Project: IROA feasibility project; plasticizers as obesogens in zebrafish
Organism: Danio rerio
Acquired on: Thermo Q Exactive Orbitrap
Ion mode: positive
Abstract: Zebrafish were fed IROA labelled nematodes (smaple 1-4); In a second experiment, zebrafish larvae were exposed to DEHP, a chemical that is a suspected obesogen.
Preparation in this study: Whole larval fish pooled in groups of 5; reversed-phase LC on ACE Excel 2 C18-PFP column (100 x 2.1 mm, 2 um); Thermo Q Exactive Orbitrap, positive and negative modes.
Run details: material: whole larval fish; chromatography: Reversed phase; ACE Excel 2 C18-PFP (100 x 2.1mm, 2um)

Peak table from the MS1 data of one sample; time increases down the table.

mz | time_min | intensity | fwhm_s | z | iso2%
151.072 | 0.06 | 2.0e5 | 1 | - | -
140.057 | 0.06 | 3.7e5 | 1 | - | -
87.092 | 0.06 | 2.7e5 | 1 | - | -
137.057 | 0.06 | 2.7e5 | 1 | - | -
103.062 | 0.06 | 2.2e5 | 1 | - | -
121.966 | 0.06 | 2.0e5 | 1 | - | -
125.082 | 0.06 | 1.7e5 | 1 | - | -
97.051 | 0.06 | 1.1e5 | 1 | - | -
84.056 | 0.06 | 1.1e5 | 1 | - | -
86.035 | 0.06 | 1.0e5 | 1 | - | -
150.078 | 0.06 | 8.3e4 | 1 | - | -
155.974 | 0.06 | 3.6e5 | 1 | - | -
242.283 | 0.06 | 3.3e5 | 1 | - | -
85.051 | 0.06 | 1.6e5 | 1 | - | -
119.517 | 0.06 | 1.1e5 | 1 | - | -
209.946 | 0.06 | 9.8e4 | 1 | - | -
160.972 | 0.06 | 8.6e4 | 1 | - | -
143.081 | 0.06 | 1.5e5 | 1 | - | -
221.053 | 0.06 | 8.9e4 | 1 | - | -
92.006 | 0.06 | 6.9e4 | 1 | - | -
168.919 | 0.06 | 4.7e4 | 2 | - | -
205.017 | 0.07 | 3.6e5 | 1 | - | -
246.861 | 0.07 | 2.7e5 | 1 | - | -
92.503 | 0.07 | 2.7e5 | 1 | - | -
300.920 | 0.07 | 2.7e5 | 1 | - | -
188.978 | 0.07 | 2.5e5 | 1 | - | -
132.531 | 0.07 | 2.4e5 | 1 | - | -
113.518 | 0.07 | 1.9e5 | 1 | - | -
318.887 | 0.07 | 1.7e5 | 1 | - | -
70.991 | 0.07 | 1.5e5 | 1 | - | -
120.015 | 0.07 | 1.5e5 | 1 | - | -
79.997 | 0.07 | 1.4e5 | 1 | - | -
125.071 | 0.07 | 1.4e5 | 1 | - | -
232.967 | 0.07 | 1.2e5 | 1 | - | -
170.961 | 0.07 | 5.9e4 | 1 | - | -
129.102 | 0.07 | 5.7e4 | 1 | - | -
130.097 | 0.07 | 5.3e4 | 1 | - | -
133.927 | 0.07 | 4.8e4 | 1 | - | -
152.994 | 0.07 | 3.9e5 | 1 | - | -
285.893 | 0.07 | 3.8e5 | 1 | - | -
271.916 | 0.07 | 3.7e5 | 1 | - | -
107.517 | 0.07 | 3.6e5 | 1 | - | -
157.479 | 0.07 | 3.5e5 | 1 | - | -
163.491 | 0.07 | 3.4e5 | 1 | - | -
145.954 | 0.07 | 3.4e5 | 1 | - | -
158.972 | 0.07 | 3.3e5 | 2 | - | -
185.982 | 0.07 | 3.1e5 | 1 | - | -
168.987 | 0.07 | 3.1e5 | 1 | - | -
130.522 | 0.07 | 2.9e5 | 2 | - | -
234.956 | 0.07 | 2.9e5 | 1 | - | -
96.961 | 0.07 | 2.8e5 | 1 | - | -
193.929 | 0.07 | 2.8e5 | 1 | - | -
157.973 | 0.07 | 2.7e5 | 1 | - | -
86.506 | 0.07 | 2.7e5 | 1 | - | -
147.976 | 0.07 | 2.7e5 | 1 | - | -
119.025 | 0.07 | 2.7e5 | 1 | - | -
91.008 | 0.07 | 2.7e5 | 1 | - | -
102.509 | 0.07 | 2.6e5 | 1 | - | -
91.006 | 0.07 | 2.6e5 | 1 | - | -
72.081 | 0.07 | 2.4e5 | 1 | - | -
226.012 | 0.07 | 2.3e5 | 1 | - | -
142.991 | 0.07 | 2.3e5 | 1 | - | -
114.964 | 0.07 | 2.3e5 | 1 | - | -
129.979 | 0.07 | 2.1e5 | 1 | - | -
119.523 | 0.07 | 2.1e5 | 1 | - | -
201.990 | 0.07 | 2.1e5 | 1 | - | -
147.477 | 0.07 | 2.1e5 | 1 | - | -
130.533 | 0.07 | 2.0e5 | 1 | - | -
138.980 | 0.07 | 1.9e5 | 1 | - | -
117.959 | 0.07 | 1.8e5 | 1 | - | -
145.972 | 0.07 | 1.8e5 | 1 | - | -
138.495 | 0.07 | 1.8e5 | 1 | - | -
302.917 | 0.07 | 1.7e5 | 1 | - | -
160.964 | 0.07 | 1.7e5 | 1 | - | -
108.015 | 0.07 | 1.6e5 | 1 | - | -
84.064 | 0.07 | 1.6e5 | 1 | - | -
136.468 | 0.07 | 1.5e5 | 1 | - | -
196.017 | 0.07 | 1.0e5 | 1 | - | -
96.515 | 0.07 | 9.8e4 | 1 | - | -
130.086 | 0.07 | 8.7e4 | 1 | - | -
190.978 | 0.07 | 7.2e4 | 1 | - | -
228.007 | 0.07 | 6.6e4 | 2 | - | -
149.988 | 0.07 | 1.9e5 | 1 | - | -
151.983 | 0.07 | 8.1e4 | 1 | - | -
118.984 | 0.07 | 8.1e4 | 1 | - | -
161.003 | 0.07 | 7.8e4 | 12 | - | -
128.070 | 0.07 | 6.5e4 | 2 | - | -
119.013 | 0.08 | 3.4e5 | 2 | - | -
276.896 | 0.08 | 6.2e4 | 1 | - | -
167.998 | 0.08 | 1.6e5 | 2 | - | -
156.966 | 0.08 | 1.5e5 | 12 | - | -
169.998 | 0.08 | 1.3e5 | 3 | - | -
128.971 | 0.08 | 1.1e5 | 2 | - | -
134.045 | 0.08 | 1.1e5 | 30 | - | -
226.974 | 0.08 | 1.0e5 | 1 | - | -
128.950 | 0.08 | 1.0e5 | 10 | - | -
75.055 | 0.08 | 8.1e4 | 7 | - | -
119.089 | 0.08 | 6.3e4 | 11 | - | -
125.964 | 0.08 | 5.9e4 | 2 | - | -
190.993 | 0.08 | 5.4e4 | 13 | - | -
108.023 | 0.08 | 5.2e4 | 1 | - | -
195.993 | 0.09 | 1.6e5 | 4 | - | -
126.972 | 0.09 | 1.3e5 | 3 | - | -
162.002 | 0.09 | 5.8e4 | 8 | - | -
184.485 | 0.09 | 4.5e4 | 3 | - | -
143.040 | 0.09 | 1.8e5 | 8 | - | -
115.050 | 0.09 | 1.0e5 | 9 | - | -
99.055 | 0.11 | 1.2e5 | 34 | - | -
152.947 | 0.11 | 4.8e4 | 29 | - | -
84.044 | 0.11 | 5.7e4 | 20 | - | -
83.536 | 0.11 | 6.3e4 | 9 | - | -
93.021 | 0.12 | 6.7e4 | 7 | - | -
79.006 | 0.12 | 4.9e4 | 8 | - | -
172.977 | 0.13 | 8.5e4 | 24 | - | -
83.037 | 0.13 | 4.6e4 | 8 | - | -
101.034 | 0.14 | 9.1e4 | 20 | - | -
114.971 | 0.15 | 6.1e4 | 33 | - | -
74.060 | 0.15 | 3.5e5 | 24 | - | -
94.005 | 0.17 | 2.5e5 | 16 | - | -
87.044 | 0.17 | 8.0e4 | 20 | - | -
186.956 | 0.18 | 1.8e5 | 32 | - | -
96.002 | 0.18 | 9.1e4 | 15 | - | -
101.059 | 0.20 | 8.6e4 | 20 | - | -
102.055 | 0.20 | 8.6e4 | 33 | - | -
115.075 | 0.21 | 8.5e4 | 23 | - | -
113.034 | 0.21 | 6.9e4 | 29 | - | -
108.536 | 0.22 | 1.2e5 | 25 | - | -
88.039 | 0.22 | 1.1e5 | 23 | - | -
177.980 | 0.23 | 5.5e4 | 25 | - | -
118.050 | 0.26 | 4.7e4 | 30 | - | -
119.081 | 0.27 | 1.6e5 | 25 | - | -
148.039 | 0.27 | 6.7e4 | 30 | 1 | -
127.967 | 0.28 | 6.2e4 | 26 | - | -
90.977 | 0.28 | 1.1e5 | 22 | - | -
97.029 | 0.30 | 1.9e5 | 25 | - | -
116.053 | 0.32 | 2.3e5 | 30 | - | -
120.077 | 0.34 | 7.5e4 | 26 | - | -
83.022 | 0.47 | 2.5e5 | 24 | - | -
90.976 | 0.48 | 1.2e5 | 10 | - | -
167.977 | 0.50 | 7.0e4 | 30 | - | -
193.989 | 0.54 | 8.0e4 | 33 | - | -
98.984 | 0.55 | 2.4e5 | 30 | - | -
166.029 | 0.56 | 6.3e4 | 2 | - | -
83.037 | 0.56 | 5.7e4 | 1 | - | -
140.982 | 0.56 | 5.1e4 | 24 | - | -
125.002 | 0.56 | 3.2e5 | 2 | - | -
97.008 | 0.56 | 2.6e5 | 3 | - | -
134.986 | 0.56 | 1.9e5 | 3 | - | -
198.001 | 0.56 | 1.5e5 | 2 | - | -
161.050 | 0.56 | 1.2e5 | 3 | - | -
138.034 | 0.56 | 1.0e5 | 3 | - | -
174.984 | 0.56 | 1.0e5 | 2 | - | -
152.997 | 0.56 | 1.0e5 | 2 | - | -
199.029 | 0.56 | 6.7e4 | 2 | - | -
171.034 | 0.56 | 5.6e4 | 2 | - | -
134.003 | 0.56 | 5.6e4 | 2 | - | -
116.966 | 0.56 | 5.5e4 | 22 | - | -
201.992 | 0.56 | 5.3e4 | 2 | - | -
121.072 | 0.56 | 4.4e4 | 24 | - | -
172.018 | 0.57 | 9.5e4 | 2 | - | -
116.976 | 0.57 | 6.4e4 | 2 | - | -
88.981 | 0.57 | 4.8e4 | 2 | - | -
106.008 | 0.57 | 7.5e4 | 2 | - | -
70.514 | 0.57 | 4.7e4 | 3 | - | -
208.954 | 0.58 | 6.2e4 | 3 | - | -
224.955 | 0.58 | 5.1e4 | 2 | - | -
102.532 | 0.58 | 4.4e4 | 3 | - | -
215.993 | 0.58 | 2.7e5 | 2 | - | -
195.025 | 0.58 | 2.4e5 | 3 | - | -
89.545 | 0.58 | 2.1e5 | 2 | - | -
97.534 | 0.58 | 1.7e5 | 2 | - | -
98.014 | 0.58 | 1.5e5 | 3 | - | -
74.032 | 0.58 | 1.4e5 | 1 | - | -
179.990 | 0.58 | 1.3e5 | 3 | - | -
154.497 | 0.58 | 8.9e4 | 1 | - | -
72.028 | 0.58 | 8.3e4 | 2 | - | -
84.035 | 0.58 | 6.6e4 | 2 | - | -
140.029 | 0.58 | 6.3e4 | 1 | - | -
92.024 | 0.58 | 6.1e4 | 3 | - | -
118.984 | 0.58 | 2.9e5 | 3 | 1 | -
185.023 | 0.58 | 2.7e5 | 2 | - | -
92.541 | 0.58 | 2.4e5 | 2 | - | -
173.030 | 0.58 | 1.7e5 | 2 | - | -
146.508 | 0.58 | 1.5e5 | 2 | - | -
170.040 | 0.58 | 1.4e5 | 3 | - | -
100.039 | 0.58 | 1.3e5 | 33 | - | -
231.970 | 0.58 | 1.1e5 | 2 | - | -
138.986 | 0.58 | 1.1e5 | 22 | - | -
149.023 | 0.58 | 9.3e4 | 5 | - | -
170.029 | 0.58 | 8.0e4 | 2 | - | -
93.015 | 0.58 | 7.2e4 | 3 | - | -
180.950 | 0.58 | 6.6e4 | 3 | - | -
136.931 | 0.58 | 6.2e4 | 3 | - | -
192.061 | 0.58 | 5.9e4 | 2 | - | -
139.924 | 0.58 | 5.9e4 | 3 | - | -
125.038 | 0.58 | 5.6e4 | 2 | - | -
108.988 | 0.58 | 5.1e4 | 1 | - | -
95.545 | 0.58 | 5.0e4 | 1 | - | -
144.992 | 0.59 | 3.0e5 | 3 | 1 | -
263.933 | 0.59 | 2.3e5 | 2 | 1 | 66
